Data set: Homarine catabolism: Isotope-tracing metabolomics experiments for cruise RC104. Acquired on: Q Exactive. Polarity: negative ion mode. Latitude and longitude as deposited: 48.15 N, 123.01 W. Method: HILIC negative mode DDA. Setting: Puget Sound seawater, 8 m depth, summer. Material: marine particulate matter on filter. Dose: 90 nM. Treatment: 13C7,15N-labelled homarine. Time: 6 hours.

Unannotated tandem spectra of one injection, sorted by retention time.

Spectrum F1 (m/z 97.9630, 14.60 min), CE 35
• 97.9629;100
• 80.9556;24
• 81.9520;10

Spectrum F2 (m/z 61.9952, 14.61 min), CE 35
• 61.9872;100
• 61.9952;37

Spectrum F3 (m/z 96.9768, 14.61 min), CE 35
• 79.9562;100

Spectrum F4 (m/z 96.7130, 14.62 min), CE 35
• 79.9562;100

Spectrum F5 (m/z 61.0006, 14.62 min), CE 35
• 60.9919;100

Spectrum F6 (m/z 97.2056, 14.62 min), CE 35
• 79.9562;100

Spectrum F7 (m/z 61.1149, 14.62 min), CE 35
• 60.9919;100

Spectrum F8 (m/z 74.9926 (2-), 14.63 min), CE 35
• 74.9926;100
• 93.0002;10
• 59.9661;5
• 72.9919;1
• 59.2298;1
• 91.1322;1
• 135.0630;1
• 54.9938;1
• 78.8860;1
• 142.5196;1
• 60.7189;1
• 130.3533;1
• 64.0661;1
• 96.1249;1
• 61.5397;1

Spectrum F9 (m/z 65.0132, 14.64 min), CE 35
• 65.0134;100
• 64.0056;2
• 64.9691;2

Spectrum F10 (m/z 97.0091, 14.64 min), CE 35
• 79.9562;100

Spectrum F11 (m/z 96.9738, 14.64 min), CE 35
• 79.9562;100

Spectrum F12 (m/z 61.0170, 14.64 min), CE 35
• 60.9919;100

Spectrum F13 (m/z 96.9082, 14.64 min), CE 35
• 79.9562;100

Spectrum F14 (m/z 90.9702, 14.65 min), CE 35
• 90.9702;100
• 74.9896;15
• 50.0024;10
• 59.9661;2
• 75.9611;2
• 64.0181;1
• 65.0134;1

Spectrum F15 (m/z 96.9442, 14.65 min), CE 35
• 79.9562;100

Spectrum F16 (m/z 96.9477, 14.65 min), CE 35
• 79.9562;100

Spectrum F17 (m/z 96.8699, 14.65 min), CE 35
• 79.9562;100

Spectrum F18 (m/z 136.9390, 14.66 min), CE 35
• 136.9391;100
• 79.9562;1

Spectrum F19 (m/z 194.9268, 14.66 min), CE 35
• 96.9589;100

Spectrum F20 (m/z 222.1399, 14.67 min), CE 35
• 218.1181;100
• 75.0566;20
• 206.0805;19
• 120.8608;18

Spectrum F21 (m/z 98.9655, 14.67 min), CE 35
• 98.9630;100
• 81.9520;19

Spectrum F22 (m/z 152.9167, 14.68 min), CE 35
• 152.9168;100

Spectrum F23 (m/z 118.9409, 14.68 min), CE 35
• 118.9410;100
• 95.9511;30

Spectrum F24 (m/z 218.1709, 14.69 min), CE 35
• 137.9399;100
• 96.9590;86
• 138.9366;65
• 98.9548;50
• 136.9392;30
• 97.9584;17
• 98.9631;10

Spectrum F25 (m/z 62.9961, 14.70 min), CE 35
• 62.9962;100
• 60.9919;1

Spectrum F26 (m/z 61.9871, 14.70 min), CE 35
• 61.9872;100
• 61.9952;35
• 60.9919;1

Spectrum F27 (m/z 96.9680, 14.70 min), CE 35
• 79.9562;100

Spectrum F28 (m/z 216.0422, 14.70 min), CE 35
• 96.9589;100
• 136.9391;39

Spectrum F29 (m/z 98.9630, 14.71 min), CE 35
• 98.9629;100
• 81.9520;23

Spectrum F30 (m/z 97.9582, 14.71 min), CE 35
• 97.9583;100
• 80.9555;4
• 81.9520;2
• 80.9603;1

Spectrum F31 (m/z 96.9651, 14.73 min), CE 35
• 79.9562;100

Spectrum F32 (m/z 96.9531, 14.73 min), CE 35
• 79.9562;100

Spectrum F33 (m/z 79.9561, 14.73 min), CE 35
• 79.9562;100

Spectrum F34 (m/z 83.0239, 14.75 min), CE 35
• 83.0239;100
• 65.0132;1
• 66.0514;1
• 65.9974;1
• 63.0424;1

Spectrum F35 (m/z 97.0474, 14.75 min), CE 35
• 79.9562;100

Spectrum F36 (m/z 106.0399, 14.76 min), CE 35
• 106.0399;100
• 65.0133;15
• 64.0181;11
• 79.0290;1
• 59.9953;1

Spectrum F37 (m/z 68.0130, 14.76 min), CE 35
• 68.0130;100
• 50.0025;43
• 65.9973;4
• 64.9294;1

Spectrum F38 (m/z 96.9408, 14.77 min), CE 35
• 79.9562;100

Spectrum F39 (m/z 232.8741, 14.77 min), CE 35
• 152.9168;100
• 232.8743;46
• 96.9590;37
• 170.9275;10

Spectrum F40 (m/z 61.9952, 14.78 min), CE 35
• 61.9872;100
• 61.9952;33

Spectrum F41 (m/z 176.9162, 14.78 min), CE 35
• 96.9590;100
• 176.9164;4

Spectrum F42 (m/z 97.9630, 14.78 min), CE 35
• 97.9630;100
• 80.9556;24
• 81.9520;9

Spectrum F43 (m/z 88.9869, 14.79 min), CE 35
• 60.9920;100
• 88.9869;62
• 64.0378;3

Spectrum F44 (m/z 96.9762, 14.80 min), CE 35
• 79.9562;100

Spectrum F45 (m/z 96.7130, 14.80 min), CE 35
• 79.9562;100

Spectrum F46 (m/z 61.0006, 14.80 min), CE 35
• 60.9919;100

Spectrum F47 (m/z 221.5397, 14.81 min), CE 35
• 148.1778;100
• 120.0412;95
• 165.9785;91
• 204.7825;87
• 167.1918;86
• 151.9949;85

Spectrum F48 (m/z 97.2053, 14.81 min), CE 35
• 79.9562;100

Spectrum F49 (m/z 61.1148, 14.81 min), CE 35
• 60.9919;100

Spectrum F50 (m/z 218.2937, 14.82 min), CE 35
• 96.9589;100
• 138.9365;88
• 137.9398;80
• 98.9547;71
• 136.9391;40
• 97.9583;13
• 98.9631;13

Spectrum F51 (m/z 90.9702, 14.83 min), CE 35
• 90.9702;100
• 74.9896;15
• 50.0024;8
• 59.9661;2
• 75.9609;2
• 64.0180;2
• 65.0135;1
• 78.9908;1
• 76.9687;1
• 64.0106;1
• 71.9176;1

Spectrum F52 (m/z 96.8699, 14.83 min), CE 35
• 79.9562;100

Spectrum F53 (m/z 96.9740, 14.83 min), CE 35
• 79.9562;100

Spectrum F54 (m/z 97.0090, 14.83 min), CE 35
• 79.9562;100

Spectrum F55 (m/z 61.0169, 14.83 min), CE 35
• 60.9919;100

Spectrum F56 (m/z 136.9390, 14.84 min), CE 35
• 136.9391;100

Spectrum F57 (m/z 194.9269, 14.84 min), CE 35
• 96.9589;100

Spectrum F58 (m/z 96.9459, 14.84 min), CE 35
• 79.9562;100

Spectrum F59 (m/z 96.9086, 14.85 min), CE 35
• 79.9562;100

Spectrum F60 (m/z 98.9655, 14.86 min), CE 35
• 98.9630;100
• 81.9520;22

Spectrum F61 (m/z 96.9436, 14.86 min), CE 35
• 79.9562;100

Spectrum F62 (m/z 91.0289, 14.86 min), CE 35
• 91.0290;100
• 74.9896;48
• 50.0024;20
• 75.9610;6
• 64.0181;4
• 59.9661;4
• 65.0133;4
• 58.8985;2
• 76.0217;2

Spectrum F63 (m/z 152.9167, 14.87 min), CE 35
• 152.9168;100
